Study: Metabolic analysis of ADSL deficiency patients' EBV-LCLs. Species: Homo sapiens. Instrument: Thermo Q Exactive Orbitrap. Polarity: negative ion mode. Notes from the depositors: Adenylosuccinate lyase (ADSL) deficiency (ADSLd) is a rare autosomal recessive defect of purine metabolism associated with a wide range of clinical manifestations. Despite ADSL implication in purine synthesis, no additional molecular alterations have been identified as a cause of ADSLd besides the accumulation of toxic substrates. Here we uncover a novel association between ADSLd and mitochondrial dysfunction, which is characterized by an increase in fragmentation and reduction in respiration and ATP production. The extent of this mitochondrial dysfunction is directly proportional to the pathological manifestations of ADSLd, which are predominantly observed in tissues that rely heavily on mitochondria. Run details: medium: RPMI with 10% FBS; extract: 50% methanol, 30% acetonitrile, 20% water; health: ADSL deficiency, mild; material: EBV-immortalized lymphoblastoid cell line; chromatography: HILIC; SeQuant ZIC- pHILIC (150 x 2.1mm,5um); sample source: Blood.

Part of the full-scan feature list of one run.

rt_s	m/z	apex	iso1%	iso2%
439	123.902	1.3e6	-	-
443	84.009	7.3e5	-	-
443	120.067	6.8e5	-	-
444	100.986	1.8e6	-	-
448	114.056	1.6e6	-	-
453	94.981	8.7e6	-	-
456	84.009	7.2e5	-	-
459	167.021	9.7e5	6	-
463	87.045	1.6e6	-	-
464	84.009	7.4e5	-	-
467	100.986	1.9e6	-	-
469	138.020	1.0e6	-	-
471	94.981	8.2e6	-	-
472	165.040	2.4e6	6	2
477	96.970	1.0e6	-	-
477	84.009	6.8e5	-	-
482	94.981	8.8e6	-	-
482	164.039	1.0e6	-	-
482	102.056	9.1e5	-	-
484	84.009	7.5e5	-	-
488	96.970	1.3e6	-	-
488	217.049	8.0e5	-	-
490	84.009	7.7e5	-	-
491	94.981	8.8e6	-	-
491	89.025	1.2e6	-	-
495	181.072	3.9e6	7	-
497	245.043	1.6e6	7	2
502	84.009	7.5e5	-	-
512	84.009	7.7e5	-	-
514	172.958	3.7e6	-	-
516	132.868	2.0e6	-	-
516	134.895	1.6e6	-	-
516	134.865	1.3e6	-	-
517	169.098	9.4e5	-	-
522	100.986	2.0e6	-	-
522	89.025	1.0e6	-	-
524	94.981	9.1e6	-	-
524	84.009	8.4e5	-	-
525	195.051	2.3e6	8	-
530	114.056	1.1e6	-	-
531	132.868	1.7e6	-	-
531	96.970	1.3e6	-	-
531	134.865	1.1e6	-	-
531	123.902	9.7e5	-	-
533	89.025	1.2e6	-	-
540	138.020	9.5e5	-	-
541	87.045	1.6e6	-	-
541	292.017	1.1e6	-	-
544	118.051	1.1e7	4	1
546	89.025	1.1e6	-	-
546	96.970	8.0e5	-	-
549	115.077	2.1e6	-	-
549	121.030	9.6e5	-	-
550	126.003	4.0e6	-	-
550	271.004	2.7e6	-	-
551	297.973	2.2e6	-	-
551	87.045	1.6e6	-	-
551	143.108	1.3e6	-	-
553	84.009	8.6e5	-	-
553	124.012	6.8e5	15	-
554	115.077	2.0e6	-	-
554	138.020	1.0e6	-	-
555	124.007	9.7e7	0	5
555	249.022	3.5e6	4	9
555	125.011	2.4e6	-	-
555	164.000	1.2e6	-	-
555	125.007	7.7e5	-	-
556	101.061	3.0e6	-	-
558	91.022	2.2e6	-	-
560	166.054	5.0e6	-	-
560	96.970	2.4e6	-	-
560	248.973	1.5e6	-	-
564	84.009	8.7e5	-	-
565	87.045	1.6e6	-	-
566	138.020	9.5e5	-	-
571	130.051	1.5e7	5	1
571	123.902	1.0e6	-	-
571	84.009	9.0e5	-	-
571	304.017	7.2e5	-	-
573	100.986	2.1e6	-	-
574	169.098	1.1e6	-	-
575	88.040	3.5e6	-	-
575	118.051	9.1e5	-	-
576	94.981	1.0e7	-	-
576	89.025	1.1e6	-	-
579	138.020	9.3e5	-	-
579	154.947	6.2e5	-	-
581	88.040	4.4e6	3	-
581	130.062	2.3e6	5	-
581	102.056	1.1e6	-	-
586	154.062	4.1e6	7	-
588	318.096	6.5e5	13	-
589	572.081	2.4e6	20	4
592	124.007	3.5e6	-	-
592	100.986	2.8e6	-	-
592	96.970	1.6e6	-	-
592	194.906	1.3e6	-	-
592	116.929	1.2e6	-	-
593	115.077	1.9e6	-	-
594	108.013	1.8e6	3	4
594	281.978	8.6e5	-	-
597	172.958	4.4e6	-	-
597	166.054	3.3e6	-	-
597	170.997	8.3e5	-	-
602	89.025	1.1e6	-	-
604	168.043	1.0e6	4	-
607	166.054	3.3e6	-	-
607	138.020	8.8e5	-	-
608	319.027	1.4e6	9	7
608	145.054	7.5e5	-	-
609	143.108	1.3e6	-	-
610	115.077	2.1e6	-	-
610	385.147	1.2e6	15	-
610	121.030	1.0e6	-	-
612	313.113	7.1e6	9	1
612	481.165	1.5e6	16	-
612	84.009	9.7e5	-	-
613	145.062	1.8e8	0	1
613	146.065	1.0e7	2	1
613	127.051	6.4e6	5	-
613	128.035	3.4e6	5	-
613	291.131	2.9e6	12	1
613	146.059	1.3e6	5	-
613	123.902	1.2e6	-	-
614	167.044	5.0e6	5	-
614	96.970	8.9e5	-	-
614	229.044	6.5e5	13	-
615	84.009	1.1e6	-	-
615	145.044	7.1e5	-	-
615	145.079	6.4e5	-	-
617	113.036	2.2e6	6	-
617	277.115	8.6e5	11	-
617	153.028	6.5e5	-	-
618	131.046	2.5e7	5	1
619	299.097	1.9e6	11	-
621	114.020	1.3e6	5	-
622	121.030	1.1e6	-	-
622	96.009	7.1e5	6	-
623	96.970	9.3e5	-	-
627	98.025	8.4e5	-	-
628	172.958	3.6e6	-	-
628	90.971	7.1e5	-	-
629	194.906	9.6e5	-	-
631	664.119	8.8e5	30	-
632	94.981	9.3e6	-	-
632	104.035	2.1e6	3	-
632	170.997	8.4e5	-	-
634	346.056	9.7e6	11	1
634	161.046	5.2e6	8	-
634	74.025	8.1e5	-	-
637	218.067	7.6e6	10	-
637	121.030	1.2e6	-	-
638	168.028	3.5e6	-	-
638	328.059	2.3e6	-	-
638	96.009	6.3e5	-	-
639	306.077	1.1e8	10	4
639	152.535	2.2e6	11	-
639	74.025	1.3e6	-	-
639	613.161	8.9e5	26	5
639	272.089	8.0e5	15	-
641	102.056	1.3e7	5	-
641	91.022	2.0e6	-	-
641	87.045	1.7e6	-	-
641	110.985	9.7e5	-	-
642	138.020	9.7e5	-	-
642	146.026	9.4e5	-	-
642	475.112	6.4e5	23	-
643	93.035	3.9e6	10	-
643	115.077	1.9e6	-	-
643	147.043	1.0e6	-	-
644	146.046	2.6e8	5	1
644	128.035	1.5e7	5	1
644	102.056	1.5e7	4	-
644	188.056	5.9e6	7	-
644	168.028	5.6e6	6	-
644	662.103	2.8e6	26	-
644	84.009	1.2e6	-	-
644	175.025	6.8e5	-	-
646	89.025	1.2e6	-	-
646	123.902	1.0e6	-	-
646	540.054	9.4e5	25	-
646	80.965	6.5e5	-	-
647	315.081	3.6e6	10	3
647	146.051	1.3e6	-	-
647	337.063	9.4e5	14	-
647	231.062	7.5e5	15	-
647	146.065	6.3e5	-	-
648	121.041	6.5e5	-	-
650	204.051	8.1e5	-	-
652	214.049	1.3e6	4	-
652	320.011	6.5e5	12	-
653	94.981	1.0e7	-	-
653	165.019	1.1e6	-	-
656	94.981	1.0e7	-	-
656	172.958	2.9e6	-	-
656	138.020	9.1e5	-	-
656	194.906	8.9e5	-	-
660	96.970	2.7e6	-	-
660	115.004	1.1e6	-	-
660	84.009	1.1e6	-	-
662	154.012	2.0e6	6	-
662	287.050	1.8e6	7	-
665	132.030	9.4e7	4	1
665	174.041	2.2e7	7	1
665	88.040	2.3e6	4	-
665	166.054	2.0e6	-	-
665	115.004	1.3e6	2	-
665	78.959	9.0e5	-	-
665	114.020	8.4e5	7	-
665	130.051	8.3e5	8	38
666	154.027	1.6e6	5	6
666	315.097	6.6e5	5	-
667	122.985	1.3e6	-	-
668	228.064	1.2e6	6	-
668	168.043	9.4e5	-	-
668	103.999	7.2e5	-	-
670	244.059	2.0e7	6	1
670	96.970	1.2e7	-	-
670	182.059	9.3e6	6	-
670	152.012	1.3e6	-	-
670	78.959	1.1e6	-	-
670	138.020	8.5e5	-	-
670	128.035	6.3e5	-	-
671	88.040	1.9e6	-	-
671	87.045	1.5e6	-	-
672	146.046	2.3e6	-	-
673	91.022	1.9e6	-	-
673	121.030	1.1e6	-	-
675	169.098	1.4e6	10	-
676	145.062	1.0e6	8	6
680	341.109	2.2e6	14	3
680	98.025	7.6e5	-	-
680	95.980	6.6e5	-	-
681	144.975	6.4e5	-	-
682	94.981	1.2e7	-	-
682	166.054	1.8e6	-	-
687	172.958	5.2e6	-	-
687	154.947	6.7e5	-	-
690	117.019	4.5e6	5	-
692	116.929	6.9e5	-	-
693	323.029	1.5e6	10	-
693	129.019	6.6e5	7	-
695	147.030	5.3e6	6	1
695	121.030	1.0e6	-	-
695	138.020	8.0e5	-	-
695	170.997	7.1e5	-	-
696	90.971	1.2e6	-	-
699	242.052	7.3e5	7	-
700	179.056	3.6e7	7	1
700	359.120	2.0e6	15	-
700	161.046	1.2e6	6	-
700	215.033	8.4e5	8	32
701	145.014	2.4e6	6	-
701	101.024	1.3e6	-	-
702	606.075	1.1e7	20	5
702	302.534	1.5e6	19	-
702	628.057	1.1e6	19	5
702	121.030	1.0e6	-	-
707	116.929	6.8e5	-	-
710	232.925	6.6e5	-	-
713	116.929	7.7e5	-	-
714	94.981	1.1e7	-	-
715	100.986	2.7e6	1	-
715	84.009	1.2e6	-	-
715	347.040	9.0e5	12	-
716	194.906	1.8e6	-	-
716	90.971	1.2e6	-	-
719	140.012	4.1e6	2	-
719	333.060	1.7e6	10	3
720	96.970	9.6e6	-	-
720	103.999	7.3e5	-	-
721	134.018	1.7e6	-	-
723	89.024	1.0e6	-	-
724	84.009	1.3e6	-	-
724	194.937	7.6e5	-	-
725	96.960	2.0e6	-	-
727	78.959	9.8e6	-	-
727	426.023	7.1e6	12	3
728	133.014	1.0e8	4	1
728	115.004	8.1e6	4	1
728	89.025	1.3e6	-	-
728	96.979	6.4e5	-	-
729	230.991	1.6e6	-	-
729	524.000	7.5e5	-	-
730	133.010	6.2e5	-	-
732	134.018	4.0e6	2	-
732	96.960	1.1e6	-	-
733	390.901	3.0e6	-	-
733	101.061	2.7e6	-	-
733	115.077	2.1e6	-	-
733	512.823	2.0e6	6	6
733	610.801	6.6e5	-	-
734	216.928	4.1e6	-	-
734	314.906	2.6e6	-	-
734	414.846	1.7e6	4	-
734	87.045	1.6e6	-	-
734	196.951	1.2e6	-	-
734	158.925	8.8e5	-	-
734	198.918	7.6e5	-	-
734	510.860	6.9e5	-	-
735	96.970	1.6e8	0	1
735	176.936	3.2e7	-	-
735	78.959	1.2e7	-	-
735	174.947	7.3e6	-	-
735	118.952	1.4e6	-	-
735	152.927	6.7e5	-	-
737	292.924	1.8e7	-	-
737	254.914	6.0e6	-	-
737	101.061	2.4e6	-	-
737	412.883	1.9e6	-	-
737	488.878	9.4e5	-	-
738	194.946	7.5e7	0	-
738	100.986	1.6e6	-	-
738	445.054	1.2e6	13	-
739	96.970	1.6e8	0	-
739	78.959	1.2e7	-	-
739	128.035	6.9e5	-	-
740	334.880	2.4e6	-	-
740	236.903	1.0e6	-	-
742	89.025	1.1e6	-	-
742	96.979	7.5e5	-	-
743	101.061	2.5e6	-	-
743	168.991	2.4e6	4	-
743	136.962	1.1e6	-	-
743	314.881	7.5e5	-	-
743	266.968	7.2e5	-	-
747	118.952	1.3e6	-	-
748	87.045	1.4e6	-	-
749	96.973	9.3e5	-	-
750	565.049	8.2e6	18	5
750	101.061	2.6e6	-	-
750	121.030	9.6e5	-	-
750	282.020	6.3e5	22	-
752	84.009	1.3e6	-	-
753	78.959	1.0e7	-	-
753	96.961	1.8e6	-	-
753	87.045	1.5e6	-	-
755	96.973	6.3e5	-	-
759	101.061	2.5e6	-	-
759	138.020	8.8e5	-	-
761	362.051	9.4e5	11	-
762	121.030	8.9e5	-	-
763	194.937	1.6e6	-	-
764	96.970	6.4e7	-	-
766	168.981	2.6e6	4	5
766	100.986	2.2e6	-	-
767	373.101	2.0e6	13	4
767	91.022	1.9e6	-	-
768	197.895	7.4e5	-	-
769	196.895	7.3e6	-	-
771	133.014	1.9e6	-	-
771	121.030	9.1e5	-	-
772	402.995	2.2e6	9	3
773	200.986	2.7e6	-	-
774	84.009	1.2e6	4	-
776	184.986	1.4e6	4	-
779	100.986	2.4e6	-	-
785	138.971	1.2e6	-	-
785	138.020	9.3e5	-	-
786	78.959	1.7e6	-	-
787	90.971	1.3e6	-	-
788	505.989	3.4e6	11	3
790	100.986	2.4e6	2	-
790	371.539	6.5e5	28	-
793	78.959	1.3e6	-	-
795	89.025	9.0e5	-	-
795	111.009	8.8e5	-	-
797	96.970	1.7e7	-	-
797	173.009	9.6e6	7	1
797	129.019	3.7e6	6	1
797	85.030	7.5e5	4	-
798	100.986	2.4e6	-	-
798	101.061	2.4e6	-	-
798	78.959	1.3e6	-	-
800	121.030	9.2e5	-	-
803	89.025	9.3e5	-	-
803	138.020	8.1e5	-	-
809	100.986	2.7e6	1	-
816	116.929	6.8e5	-	-
820	191.020	4.9e6	7	1
823	94.981	5.6e6	-	-
825	96.970	9.1e6	-	-
826	94.981	5.9e6	-	-
826	78.959	7.6e5	-	-
833	230.530	6.3e5	17	-
834	96.970	8.0e6	-	-
847	102.056	7.0e5	-	-
853	89.025	8.8e5	-	-
864	94.981	6.1e6	-	-
864	96.970	5.5e6	-	-
878	89.025	8.8e5	-	-
890	94.981	6.1e6	-	-
890	320.063	6.9e5	15	-
911	138.020	7.0e5	-	-
913	194.906	6.0e6	-	-
913	100.986	4.7e6	-	-
913	116.929	4.4e6	-	-
913	90.971	2.1e6	-	-
913	78.959	9.2e5	-	-
913	195.906	8.8e5	11	-
